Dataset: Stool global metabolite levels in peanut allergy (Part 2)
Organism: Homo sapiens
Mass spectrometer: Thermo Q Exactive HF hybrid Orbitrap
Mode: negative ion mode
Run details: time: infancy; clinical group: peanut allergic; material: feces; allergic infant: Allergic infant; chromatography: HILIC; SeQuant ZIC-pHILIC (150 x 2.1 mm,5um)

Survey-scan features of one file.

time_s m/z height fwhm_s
763 143.107 9.6e4 22
763 114.055 6.6e4 11
763 95.979 5.6e4 26
763 204.051 5.1e4 13
764 285.120 1.9e5 14
764 275.125 1.4e5 13
764 133.014 1.4e5 10
764 160.025 1.1e5 15
765 102.055 3.1e5 89
765 164.071 8.2e4 23
765 111.019 5.1e4 14
765 117.055 4.3e4 14
766 161.045 3.3e5 29
766 232.028 1.8e5 13
766 301.152 1.3e5 15
768 145.045 1.1e5 11
768 233.078 8.4e4 22
768 152.995 6.6e4 12
769 191.019 5.4e4 32
769 229.046 5.4e4 17
769 209.012 4.4e4 13
770 165.040 5.2e4 23
771 128.035 6.1e4 18
773 178.072 2.5e5 14
773 103.021 2.0e5 12
773 259.013 1.9e5 27
773 306.999 1.2e5 13
773 115.076 7.6e4 20
773 166.957 5.3e4 40
774 253.046 1.5e5 13
774 188.104 1.1e5 14
774 74.993 8.3e4 15
774 239.016 6.1e4 14
775 121.029 1.1e5 16
775 89.008 7.8e4 14
775 111.019 4.5e4 18
777 247.031 1.1e5 13
777 114.055 4.5e4 24
778 147.061 8.5e4 7
778 131.071 4.4e4 8
